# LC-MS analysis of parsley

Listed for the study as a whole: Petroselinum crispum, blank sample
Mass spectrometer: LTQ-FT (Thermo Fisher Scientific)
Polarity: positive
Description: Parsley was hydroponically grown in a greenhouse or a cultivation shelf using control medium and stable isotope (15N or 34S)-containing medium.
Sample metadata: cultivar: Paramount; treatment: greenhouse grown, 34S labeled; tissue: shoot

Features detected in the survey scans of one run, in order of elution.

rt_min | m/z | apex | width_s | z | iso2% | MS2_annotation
41.08 | 418.2466 | 3.2e6 | 19 | 1 | 4 |
41.08 | 652.3752 | 1.0e6 | 19 | 1 | 7 |
41.08 | 813.2103 | 9.4e5 | 12 | - | - |
41.08 | 446.2782 | 5.8e5 | 19 | 1 | 6 |
41.08 | 365.1989 | 5.5e5 | 19 | 1 | 8 |
41.08 | 432.1863 | 3.7e5 | 19 | 1 | - |
41.08 | 383.2094 | 2.1e5 | 19 | - | - |
41.22 | 490.2857 | 1.1e6 | 19 | 1 | 4 |
41.27 | 813.1705 | 9.1e5 | 15 | 1 | 12 |
41.27 | 465.2330 | 2.7e5 | 19 | 1 | - |
41.33 | 458.2595 | 3.2e5 | 19 | 1 | - |
41.47 | 430.1342 | 6.7e5 | 22 | 1 | 4 |
41.47 | 413.1079 | 6.6e5 | 19 | 1 | 3 |
41.52 | 520.3329 | 1.3e6 | 19 | 1 | - |
41.52 | 340.1027 | 2.6e5 | 26 | 1 | - |
41.52 | 503.3059 | 2.1e5 | 19 | 1 | - |
41.58 | 517.2281 | 2.8e5 | 18 | 1 | - |
41.65 | 358.2434 | 1.9e6 | 17 | 1 | 3 |
41.65 | 434.2019 | 1.1e6 | 17 | 1 | - |
41.65 | 341.2170 | 4.7e5 | 17 | 1 | - |
41.70 | 465.2328 | 2.9e5 | 17 | 1 | - |
41.76 | 432.2257 | 1.2e6 | 18 | 1 | - |
41.76 | 480.2439 | 1.0e6 | 18 | 1 | - |
41.76 | 460.2556 | 2.6e5 | 18 | 1 | - |
41.86 | 476.3066 | 5.4e5 | 19 | 1 | - |
41.86 | 458.2230 | 2.4e5 | 19 | 1 | - |
41.95 | 696.4015 | 6.2e5 | 19 | 1 | - |
42.02 | 681.1666 | 3.4e5 | 21 | 1 | 12 |
42.08 | 373.1129 | 3.5e5 | 21 | 1 | - |
42.08 | 390.1395 | 2.3e5 | 21 | 1 | - |
42.15 | 462.2726 | 4.0e6 | 20 | 1 | 6 |
42.15 | 611.1609 | 9.5e5 | 16 | 1 | - | C27H31O16+
42.15 | 534.3126 | 5.5e5 | 21 | 1 | - |
42.15 | 409.2254 | 5.5e5 | 20 | 1 | - |
42.15 | 490.3043 | 4.3e5 | 20 | 1 | - |
42.22 | 536.1975 | 2.8e5 | 24 | 1 | - |
42.29 | 482.2596 | 8.0e5 | 17 | 1 | - |
42.36 | 564.3587 | 8.5e5 | 19 | 1 | - |
42.36 | 350.2172 | 2.2e5 | 19 | 1 | - |
42.48 | 372.2226 | 1.5e6 | 21 | 1 | 3 |
42.48 | 711.1772 | 2.7e5 | 17 | 1 | - |
42.48 | 355.1963 | 2.2e5 | 21 | 1 | - |
42.53 | 599.1969 | 2.5e6 | 15 | 1 | 8 |
42.53 | 478.2284 | 4.0e5 | 17 | 1 | - |
42.64 | 436.2177 | 7.1e5 | 24 | 1 | 5 |
42.64 | 401.1805 | 2.8e5 | 16 | 1 | - |
42.64 | 608.2188 | 2.7e5 | 17 | - | - |
42.68 | 344.1337 | 3.2e6 | 25 | 1 | 3 |
42.68 | 670.2338 | 3.7e5 | 25 | 1 | - |
42.68 | 740.4276 | 2.5e5 | 17 | - | - |
42.68 | 327.1073 | 2.1e5 | 25 | 1 | - |
42.75 | 476.2520 | 2.6e6 | 20 | 1 | - |
42.75 | 504.2817 | 3.2e5 | 20 | 1 | - |
42.75 | 473.2009 | 3.1e5 | 23 | 1 | - |
42.75 | 441.2148 | 3.0e5 | 20 | 1 | - |
42.75 | 346.1118 | 2.6e5 | 16 | - | - |
42.82 | 609.1456 | 7.9e5 | 20 | 1 | - |
42.82 | 520.3334 | 4.2e5 | 21 | 1 | - |
42.82 | 456.1861 | 2.3e5 | 20 | - | - |
42.90 | 402.2695 | 2.5e6 | 17 | 1 | 3 |
42.90 | 385.2432 | 5.8e5 | 17 | 1 | - |
42.97 | 522.2914 | 2.7e5 | 17 | - | - |
42.97 | 829.2185 | 2.1e5 | 17 | 1 | - |
43.04 | 506.2991 | 3.6e6 | 16 | 1 | 7 |
43.04 | 453.2518 | 4.3e5 | 16 | 1 | - |
43.04 | 578.3385 | 3.9e5 | 20 | 1 | - |
43.04 | 534.3310 | 2.3e5 | 16 | - | - |
43.10 | 430.1343 | 8.8e5 | 26 | 1 | 4 |
43.10 | 413.1078 | 2.5e5 | 23 | 1 | - |
43.17 | 484.2755 | 6.0e5 | 18 | 1 | - |
43.17 | 608.3854 | 4.9e5 | 18 | 1 | - |
43.22 | 549.2545 | 1.7e6 | 18 | 1 | 6 |
43.22 | 690.2396 | 7.0e5 | 33 | 1 | - |
43.22 | 727.2088 | 3.6e5 | 26 | 1 | 10 |
43.34 | 480.2440 | 4.5e5 | 41 | 1 | - |
43.41 | 611.1613 | 3.1e5 | 18 | 1 | - |
43.51 | 503.1910 | 2.6e6 | 20 | 1 | 6 |
43.51 | 608.2191 | 7.2e5 | 20 | 1 | 21 |
43.51 | 538.2286 | 6.4e5 | 20 | 1 | - |
43.51 | 369.1178 | 2.5e5 | 24 | 1 | - |
43.51 | 404.1552 | 2.0e5 | 24 | - | - |
43.59 | 734.2302 | 3.0e5 | 20 | 1 | - |
43.68 | 520.2785 | 2.1e6 | 18 | 1 | - |
43.68 | 485.2414 | 2.8e5 | 18 | 1 | - |
43.74 | 416.2488 | 3.0e6 | 21 | 1 | 4 |
43.74 | 399.2224 | 4.6e5 | 21 | 1 | - |
43.74 | 564.3588 | 4.5e5 | 17 | 1 | - |
43.74 | 841.3494 | 2.5e5 | 17 | - | - |
43.80 | 550.3253 | 3.0e6 | 20 | 1 | 8 |
43.80 | 488.1766 | 9.4e5 | 21 | 1 | 5 |
43.80 | 471.1500 | 7.0e5 | 21 | 1 | 4 |
43.80 | 497.2776 | 4.6e5 | 20 | 1 | - |
43.80 | 467.2849 | 3.2e5 | 16 | 1 | - |
43.80 | 307.1024 | 2.5e5 | 21 | - | - |
44.01 | 446.2960 | 3.8e6 | 16 | 1 | 4 |
44.01 | 697.1979 | 6.7e5 | 20 | 1 | - |
44.01 | 429.2694 | 6.7e5 | 16 | 1 | 5 |
44.01 | 370.1858 | 2.0e5 | 18 | - | - |
44.20 | 503.2488 | 1.1e6 | 14 | 1 | 6 |
44.20 | 371.2064 | 6.1e5 | 14 | 1 | - |
44.25 | 499.1811 | 4.8e5 | 18 | 1 | - |
44.25 | 516.2077 | 3.4e5 | 18 | 1 | - |
44.25 | 434.2017 | 2.7e5 | 23 | 1 | - |
44.32 | 374.1444 | 3.8e5 | 22 | 1 | - |
44.32 | 503.1901 | 2.8e5 | 18 | 1 | 5 |
44.40 | 467.2848 | 6.5e5 | 17 | 1 | 5 |
44.47 | 564.3047 | 1.2e6 | 17 | 1 | 9 |
44.47 | 581.1505 | 4.6e5 | 21 | 1 | 7 |
44.47 | 345.0828 | 3.6e5 | 21 | 1 | - |
44.54 | 594.3514 | 2.9e6 | 17 | 1 | 10 |
44.54 | 608.3853 | 3.6e5 | 17 | 1 | - |
44.54 | 541.3042 | 2.8e5 | 17 | 1 | - |
44.62 | 404.1913 | 7.8e5 | 16 | 1 | - |
44.75 | 388.2360 | 1.1e6 | 19 | 1 | 3 |
44.81 | 460.2753 | 2.8e6 | 19 | 1 | 4 |
44.87 | 694.2192 | 6.8e5 | 19 | 1 | 8 |
44.87 | 436.2179 | 4.4e5 | 26 | 1 | 4 |
44.87 | 443.2485 | 4.2e5 | 19 | 1 | - |
44.94 | 490.3222 | 4.1e6 | 18 | 1 | 5 |
44.94 | 787.2082 | 9.4e5 | 18 | 1 | 12 |
44.94 | 473.2957 | 7.0e5 | 18 | 1 | - |
44.94 | 817.2195 | 3.3e5 | 18 | 1 | 16 |
44.94 | 478.1554 | 2.0e5 | 19 | 1 | - |
45.00 | 682.1617 | 2.3e5 | 18 | 1 | - |
45.11 | 505.2643 | 4.3e6 | 19 | 1 | 6 |
45.11 | 373.2221 | 1.2e6 | 19 | 1 | - |
45.18 | 638.3781 | 1.5e6 | 19 | 1 | 11 |
45.18 | 608.3315 | 9.6e5 | 16 | 1 | 10 |
45.18 | 814.2119 | 2.1e5 | 50 | - | - |
45.18 | 476.2127 | 2.0e5 | 16 | - | - |
45.25 | 652.4120 | 2.2e5 | 16 | 1 | - |
45.32 | 433.1128 | 8.9e5 | 18 | 1 | - |
45.32 | 847.2292 | 3.7e5 | 25 | 1 | 12 |
45.38 | 817.2192 | 8.0e5 | 24 | 1 | 13 |
45.38 | 567.1709 | 3.4e5 | 18 | 1 | - |
45.38 | 414.2334 | 3.3e5 | 14 | - | - |
45.38 | 783.2470 | 2.1e5 | 18 | 1 | 10 |
45.43 | 695.1458 | 1.3e6 | 17 | 1 | - |
45.49 | 813.2092 | 5.4e5 | 50 | - | - |
45.60 | 433.1705 | 1.1e6 | 17 | 1 | - |
45.60 | 450.1972 | 7.4e5 | 20 | 1 | 3 |
45.60 | 467.2852 | 2.4e5 | 17 | 1 | - |
45.60 | 865.3361 | 2.1e5 | 14 | - | - |
45.60 | 415.1596 | 2.0e5 | 21 | 1 | - |
45.66 | 845.2710 | 5.5e5 | 17 | 1 | - |
45.66 | 681.2241 | 3.5e5 | 17 | 1 | - |
45.72 | 432.2622 | 3.0e6 | 17 | 1 | 5 |
45.72 | 430.1343 | 2.3e6 | 24 | 1 | 4 |
45.72 | 413.1080 | 1.2e6 | 20 | 1 | 3 |
45.72 | 697.1610 | 1.2e6 | 14 | 1 | 8 |
45.72 | 825.2087 | 7.8e5 | 17 | 1 | 13 |
45.72 | 842.2362 | 5.2e5 | 17 | 1 | 10 |
45.72 | 397.2252 | 4.9e5 | 17 | 1 | - |
45.72 | 497.1139 | 4.8e5 | 17 | 1 | - |
45.72 | 635.2551 | 3.7e5 | 17 | 1 | - |
45.72 | 249.0605 | 2.6e5 | 20 | - | - |
45.72 | 460.2947 | 2.5e5 | 17 | 1 | - |
45.72 | 661.1605 | 2.4e5 | 17 | 1 | - |
45.72 | 651.1552 | 2.1e5 | 17 | - | - |
45.78 | 488.1766 | 4.0e6 | 20 | 1 | 5 |
45.78 | 471.1499 | 3.3e6 | 17 | 1 | 5 |
45.78 | 534.3486 | 2.6e6 | 17 | 1 | 6 |
45.78 | 307.1023 | 2.5e6 | 17 | 1 | 3 |
45.78 | 504.3018 | 1.2e6 | 20 | 1 | 6 |
45.78 | 900.2785 | 6.8e5 | 17 | 1 | 14 |
45.78 | 667.1511 | 6.4e5 | 17 | 1 | 8 |
45.78 | 883.2501 | 6.1e5 | 17 | 1 | 14 |
45.78 | 719.2032 | 5.5e5 | 17 | 1 | - |
45.78 | 958.3198 | 5.4e5 | 14 | 1 | 17 |
45.78 | 348.1288 | 5.1e5 | 17 | - | - |
45.78 | 555.1561 | 5.1e5 | 14 | 1 | - |
45.78 | 517.3220 | 4.8e5 | 17 | 1 | - |
45.78 | 325.1130 | 4.2e5 | 17 | - | - |
45.78 | 289.0919 | 3.2e5 | 17 | - | - |
45.78 | 271.0812 | 2.1e5 | 13 | - | - |
45.83 | 777.2453 | 5.6e5 | 17 | 1 | - |
45.83 | 682.4048 | 5.0e5 | 17 | 1 | - |
45.83 | 941.2919 | 5.0e5 | 17 | 1 | - |
45.83 | 613.1984 | 4.7e5 | 17 | 1 | - |
45.89 | 1035.2992 | 7.8e5 | 10 | 1 | - |
45.89 | 652.3571 | 7.6e5 | 17 | 1 | 11 |
45.89 | 977.2571 | 4.3e5 | 10 | 1 | - |
45.89 | 516.2079 | 2.4e5 | 20 | 1 | - |
46.00 | 589.1922 | 2.2e5 | 22 | 1 | - |
46.04 | 565.1548 | 2.8e7 | 30 | 1 | 7 | C26H29O14+
46.19 | 1129.3051 | 3.3e6 | 30 | 1 | 22 |
46.34 | 726.4307 | 2.7e5 | 16 | 1 | - |
46.45 | 696.3834 | 6.2e5 | 14 | 1 | - |
46.51 | 429.1391 | 9.8e5 | 21 | 1 | - |
46.51 | 446.1658 | 9.0e5 | 21 | 1 | 4 |
46.57 | 578.3749 | 2.1e6 | 18 | 1 | 6 |
46.57 | 561.3479 | 3.0e5 | 18 | 1 | - |
46.63 | 476.2883 | 5.4e6 | 17 | 1 | 7 |
46.63 | 441.2516 | 7.2e5 | 17 | 1 | 6 |
46.63 | 1159.3170 | 4.5e5 | 22 | 1 | 21 |
46.63 | 548.3284 | 3.7e5 | 21 | 1 | 5 |
46.63 | 504.3214 | 2.0e5 | 17 | 1 | - |
46.69 | 1189.3274 | 9.4e5 | 14 | 1 | - |
46.69 | 449.1077 | 4.6e5 | 22 | 1 | - |
46.87 | 488.1770 | 2.9e5 | 20 | 1 | - |
